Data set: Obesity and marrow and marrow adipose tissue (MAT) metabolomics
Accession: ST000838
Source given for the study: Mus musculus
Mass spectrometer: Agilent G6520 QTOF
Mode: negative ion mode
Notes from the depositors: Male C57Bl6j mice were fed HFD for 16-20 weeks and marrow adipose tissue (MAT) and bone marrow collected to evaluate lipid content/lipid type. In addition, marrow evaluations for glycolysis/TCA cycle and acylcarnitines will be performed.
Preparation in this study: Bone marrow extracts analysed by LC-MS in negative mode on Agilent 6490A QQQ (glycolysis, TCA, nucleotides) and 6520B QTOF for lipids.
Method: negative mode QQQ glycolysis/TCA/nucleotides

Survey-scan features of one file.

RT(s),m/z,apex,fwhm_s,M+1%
607,346.099,9.3e2,13,-
607,196.905,9.2e2,23,-
608,297.032,1.0e3,55,-
609,529.292,9.7e2,37,-
609,403.001,8.3e2,11,-
609,517.276,7.5e2,28,-
610,212.932,1.4e3,96,-
610,263.060,9.9e2,11,-
611,177.042,1.1e3,112,-
611,119.021,9.2e2,8,-
611,230.992,8.3e2,14,-
612,461.275,1.0e3,6,-
612,290.073,9.2e2,30,-
613,502.254,8.4e2,15,-
614,177.902,7.9e2,7,-
615,367.068,1.1e3,27,-
615,372.139,1.1e3,65,-
615,325.186,8.8e2,13,-
617,193.057,1.1e3,36,-
617,132.903,8.9e2,15,-
617,198.958,8.1e2,62,-
618,251.038,1.1e3,25,-
618,128.032,8.9e2,17,-
619,391.130,8.4e2,7,-
621,326.025,1.3e3,87,-
622,472.251,1.0e3,37,-
622,624.325,7.7e2,132,-
622,297.035,7.6e2,18,-
623,502.261,7.7e2,11,-
624,330.977,9.1e2,26,-
624,275.057,8.9e2,46,-
625,132.901,8.3e2,8,-
626,208.072,1.0e3,11,-
626,515.285,8.9e2,65,-
626,431.178,8.1e2,8,-
626,318.070,8.1e2,42,-
628,502.255,9.0e2,18,-
629,257.929,8.0e2,10,-
629,270.904,7.8e2,21,-
630,272.888,1.6e3,122,-
630,275.107,7.6e2,12,-
631,513.296,1.0e3,34,-
633,211.934,1.4e3,181,-
633,314.914,8.7e2,13,-
633,293.181,7.8e2,10,-
634,326.027,1.3e3,13,-
635,284.269,1.1e3,5,-
635,311.175,7.9e2,45,-
636,431.185,8.1e2,18,-
637,141.019,1.2e3,51,-
637,198.958,8.6e2,12,-
638,209.066,9.5e2,7,-
639,193.057,1.0e3,71,-
639,365.893,7.7e2,34,-
640,290.912,1.2e3,32,-
640,330.089,8.9e2,51,-
641,461.270,1.1e3,28,-
641,281.252,9.9e2,54,-
641,488.272,9.6e2,43,-
641,513.291,8.0e2,19,-
642,285.104,1.4e3,79,-
643,326.023,1.4e3,13,-
644,326.027,1.5e3,11,-
644,253.018,1.2e3,7,-
644,318.071,9.8e2,17,-
644,297.032,9.8e2,21,-
645,330.981,1.2e3,18,-
645,263.061,1.1e3,17,-
646,488.278,8.5e2,10,-
647,330.925,1.4e3,32,-
648,208.074,1.1e3,111,-
650,531.293,8.0e2,21,-
651,515.287,1.0e3,13,-
651,132.900,7.8e2,16,-
651,343.106,7.8e2,7,-
655,380.980,8.4e2,47,-
657,529.292,1.2e3,22,-
660,92.930,9.4e2,18,-
660,372.138,9.0e2,8,-
661,241.220,1.1e3,61,-
661,263.060,9.8e2,9,-
661,348.877,8.7e2,31,-
662,501.266,1.1e3,84,-
662,529.288,9.6e2,6,-
662,415.182,8.5e2,59,-
663,198.958,8.3e2,19,-
664,367.066,1.0e3,37,-
664,275.109,8.3e2,27,-
664,445.224,8.2e2,15,-
665,263.056,1.0e3,12,-
666,250.038,1.2e3,10,-
667,270.904,9.9e2,36,-
667,333.111,9.5e2,16,-
668,290.912,1.2e3,31,-
668,513.297,9.0e2,26,-
669,291.102,9.8e2,13,-
670,461.268,1.2e3,15,-
670,332.920,7.6e2,38,-
671,211.935,1.2e3,49,-
671,374.145,8.9e2,16,-
672,635.363,7.8e2,44,-
673,502.257,1.2e3,30,-
673,500.262,8.4e2,32,-
674,285.102,1.1e3,34,-
674,211.933,9.1e2,6,-
675,515.281,1.0e3,23,-
675,516.276,7.8e2,20,-
677,489.277,1.4e3,7,-
677,391.122,9.1e2,23,-
679,513.300,1.0e3,5,-
680,330.923,1.2e3,8,-
680,230.989,1.1e3,55,-
680,171.139,8.4e2,6,-
682,488.270,9.8e2,4,-
682,504.274,7.9e2,28,-
682,255.825,7.8e2,41,-
683,195.036,1.0e3,92,-
683,257.930,7.9e2,19,-
684,515.286,1.1e3,15,-
684,141.019,1.1e3,119,-
684,297.033,9.1e2,17,-
686,333.110,1.0e3,32,-
686,445.232,8.5e2,12,-
687,445.223,7.6e2,12,-
688,502.254,1.3e3,8,-
688,290.910,9.5e2,7,-
688,471.258,8.4e2,28,-
688,213.881,7.9e2,26,-
689,289.912,1.3e3,35,-
689,263.060,1.0e3,26,-
689,474.234,9.8e2,10,-
689,360.144,8.2e2,65,-
690,270.901,8.7e2,10,-
691,318.073,1.1e3,23,-
691,444.239,9.6e2,39,-
691,343.114,8.9e2,13,-
692,517.278,1.2e3,61,-
692,415.182,1.1e3,54,-
692,281.254,7.6e2,12,-
693,346.098,1.2e3,66,-
693,311.911,9.2e2,44,-
693,257.934,8.4e2,18,-
693,291.102,8.1e2,17,-
694,235.925,8.2e2,55,-
694,319.090,7.7e2,11,-
695,367.069,1.3e3,58,-
695,380.980,1.1e3,64,-
695,290.075,8.3e2,12,-
696,488.270,1.3e3,12,-
696,275.106,8.7e2,14,-
696,528.282,8.0e2,8,-
696,313.912,7.8e2,83,-
697,359.109,9.1e2,8,-
697,311.172,7.9e2,11,-
698,317.097,1.6e3,56,-
698,211.933,9.7e2,11,-
698,195.908,9.3e2,17,-
698,171.140,8.4e2,21,-
699,281.251,9.7e2,65,-
700,445.231,8.9e2,10,-
700,458.227,8.9e2,36,-
700,500.259,8.8e2,39,-
700,517.287,8.5e2,9,-
700,527.277,8.4e2,7,-
700,460.229,7.7e2,23,-
701,348.878,8.9e2,35,-
701,474.244,8.4e2,16,-
701,530.301,8.1e2,16,-
702,193.055,9.8e2,19,-
702,318.068,9.6e2,9,-
702,417.182,7.8e2,32,-
704,250.041,1.6e3,10,-
704,128.035,1.0e3,100,-
705,325.186,8.8e2,13,-
705,527.282,8.3e2,5,-
705,391.123,7.6e2,11,-
706,289.910,1.4e3,13,-
706,263.056,9.3e2,9,-
706,132.901,8.1e2,4,-
707,177.043,9.9e2,11,-
708,275.059,8.9e2,5,-
708,446.241,7.8e2,6,-
709,356.999,1.2e3,234,-
709,180.992,1.1e3,103,-
709,330.978,9.6e2,24,-
710,431.181,1.0e3,62,-
711,330.925,1.4e3,43,-
711,330.087,1.1e3,46,-
711,359.108,9.0e2,5,-
711,209.068,9.0e2,84,-
711,421.225,7.9e2,38,-
712,403.004,1.0e3,9,-
712,505.273,7.7e2,20,-
714,517.279,1.0e3,17,-
714,290.076,9.0e2,7,-
715,531.290,1.0e3,48,-
715,169.835,9.4e2,26,-
716,285.104,1.0e3,22,-
716,291.099,9.4e2,50,-
717,253.024,1.2e3,9,-
717,445.239,8.9e2,7,-
717,391.118,7.8e2,11,-
718,319.090,8.7e2,16,-
718,729.364,8.5e2,74,-
718,446.236,7.9e2,12,-
719,230.988,1.0e3,28,-
720,318.071,1.0e3,25,-
720,290.072,8.8e2,7,-
720,348.875,8.3e2,17,-
720,257.825,8.2e2,11,-
721,250.044,1.4e3,12,-
721,444.246,1.0e3,6,-
721,391.127,7.8e2,11,-
721,458.217,7.8e2,9,-
722,174.841,1.4e3,64,-
722,255.825,1.0e3,40,-
722,727.365,9.7e2,77,-
722,177.039,9.7e2,15,-
722,697.354,9.0e2,37,-
722,263.058,8.6e2,26,-
722,530.308,7.8e2,9,-
722,699.355,7.7e2,22,-
723,472.252,1.5e3,91,-
723,527.281,9.3e2,14,-
723,359.111,8.7e2,15,-
723,132.900,7.9e2,31,-
724,193.058,9.5e2,32,-
724,275.055,9.0e2,30,-
724,500.253,7.5e2,12,-
725,471.254,9.9e2,23,-
725,663.356,9.4e2,18,-
725,343.112,8.8e2,15,-
726,527.287,9.2e2,9,-
726,673.347,7.8e2,20,-
727,253.019,1.2e3,9,-
727,330.088,1.1e3,33,-
728,514.280,8.5e2,11,-
729,333.110,8.6e2,18,-
729,490.274,8.4e2,32,-
730,314.910,1.2e3,183,-
730,445.230,1.1e3,17,-
732,444.239,1.2e3,14,-
732,348.880,8.7e2,7,-
732,421.225,7.9e2,19,-
733,201.804,9.0e2,74,-
733,460.235,8.2e2,4,-
734,171.139,8.1e2,34,-
734,306.067,7.8e2,8,-
736,259.926,8.7e2,46,-
737,348.874,1.0e3,6,-
738,433.301,9.7e2,7,-
738,177.041,9.3e2,19,-
738,504.276,8.9e2,14,-
739,198.957,1.1e3,89,-
739,315.120,7.6e2,21,-
740,285.103,1.1e3,30,-
740,543.291,1.0e3,70,-
740,257.823,9.7e2,11,-
740,474.239,9.2e2,10,-
740,459.213,7.5e2,17,-
740,432.179,7.5e2,13,-
741,358.160,9.4e2,73,-
741,374.146,9.3e2,47,-
741,673.357,8.8e2,12,-
741,328.021,7.5e2,22,-
742,128.035,9.7e2,90,-
742,446.246,7.8e2,7,-
743,488.274,1.7e3,37,-
743,318.069,1.0e3,12,-
743,333.116,9.2e2,14,-
743,343.108,8.0e2,8,-
743,340.040,8.0e2,57,-
744,473.260,1.0e3,33,-
744,462.270,9.4e2,32,-
744,348.096,8.0e2,31,-
745,238.980,9.2e2,31,-
745,289.094,8.8e2,20,-
746,415.182,1.2e3,23,-
746,330.981,1.0e3,13,-
746,311.913,1.0e3,5,-
746,699.357,8.4e2,25,-
746,401.200,7.7e2,9,-
747,119.021,1.3e3,139,-
747,516.280,9.3e2,21,-
747,545.296,9.1e2,16,-
747,518.272,7.9e2,15,-
747,403.188,7.6e2,19,-
747,514.284,7.6e2,7,-
748,275.107,9.7e2,39,-
748,238.983,8.6e2,9,-
748,359.110,7.6e2,21,-
749,346.098,1.4e3,34,-
749,504.270,8.7e2,11,-
749,245.092,7.9e2,16,-
750,663.350,8.5e2,8,67
750,263.060,8.3e2,10,-
750,306.065,8.1e2,163,-
751,313.911,8.7e2,26,-
751,209.067,8.3e2,42,-
752,504.282,9.1e2,17,-
753,270.903,9.2e2,32,-
754,250.043,1.5e3,21,-
754,333.110,9.4e2,27,-
754,405.000,8.7e2,19,-
755,391.129,8.1e2,18,-
755,255.879,7.7e2,10,-
755,432.267,7.6e2,32,-
756,275.058,9.8e2,66,-
756,419.216,9.0e2,19,-
756,699.365,8.2e2,8,-
756,421.221,8.2e2,25,-
756,310.108,8.2e2,79,-
756,546.312,7.7e2,10,-
757,367.068,1.3e3,44,-
757,285.100,8.5e2,12,-
758,431.184,1.3e3,35,-
758,257.931,1.1e3,63,-
758,290.071,1.0e3,23,-
760,201.804,1.3e3,53,-
760,516.283,9.0e2,8,-
761,445.227,1.2e3,22,-
762,460.237,9.2e2,8,-
763,284.271,1.5e3,190,-
763,528.274,8.7e2,8,-
764,330.976,1.1e3,14,-
764,374.146,1.0e3,52,-
764,325.185,8.2e2,23,-
764,417.188,7.5e2,12,-
766,346.095,1.1e3,12,-
766,195.907,8.4e2,40,-
767,471.261,1.0e3,48,-
767,318.070,8.8e2,20,-
768,372.140,1.4e3,136,37
768,343.108,8.0e2,36,-
768,432.179,7.6e2,8,-
768,386.152,7.6e2,11,-
770,330.084,1.0e3,12,-
771,256.240,1.6e3,128,-
771,517.280,1.5e3,48,46
771,474.245,1.5e3,24,-
772,285.097,1.1e3,13,-
772,460.240,9.3e2,9,-
772,491.271,7.5e2,6,-
773,504.275,1.2e3,11,-
773,545.297,1.1e3,16,-
773,473.260,1.1e3,42,-
773,530.293,1.0e3,10,-
773,141.019,8.9e2,22,-
774,390.132,1.5e3,129,-
775,253.010,1.3e3,9,-
775,445.233,1.1e3,20,-
775,528.279,9.7e2,27,-
775,462.262,9.6e2,9,-
776,446.236,1.1e3,32,-
776,458.223,9.7e2,48,-
776,358.161,8.4e2,26,-
777,270.903,1.1e3,11,-
777,272.888,1.1e3,46,-
777,622.323,1.1e3,19,-
777,519.279,7.6e2,12,-
778,253.015,1.5e3,15,-
778,250.042,1.3e3,6,-
778,319.096,8.0e2,24,-
778,755.377,7.6e2,42,-
779,516.274,1.1e3,20,-
779,257.932,1.1e3,9,-
779,484.238,8.0e2,28,-
780,527.283,1.0e3,17,-
780,532.297,7.8e2,13,-
780,340.040,7.7e2,101,-
781,209.068,9.0e2,12,-
781,637.343,8.0e2,6,-
782,332.123,8.0e2,12,-
783,367.068,1.4e3,19,-
783,332.922,9.2e2,52,-
784,250.043,1.3e3,6,-
784,419.212,1.1e3,22,-
784,230.989,9.5e2,69,-
784,255.880,7.8e2,23,-
785,330.924,1.6e3,97,-
785,177.040,1.3e3,20,-
785,330.979,1.1e3,7,-
785,528.289,8.1e2,11,-
786,421.224,8.6e2,37,-
786,293.893,7.7e2,17,-
787,474.252,1.3e3,12,-
787,543.296,1.2e3,28,-
787,407.282,9.3e2,32,-
788,699.361,1.0e3,28,-
789,390.130,1.6e3,16,-
789,132.897,7.6e2,13,-
790,290.910,1.5e3,148,-
790,460.237,1.1e3,12,-
790,449.287,7.9e2,16,-
791,195.036,1.5e3,71,-
791,500.259,1.3e3,96,-
791,348.877,1.2e3,70,-
791,325.181,1.2e3,22,-
791,291.102,1.0e3,25,-
791,306.064,9.1e2,45,-
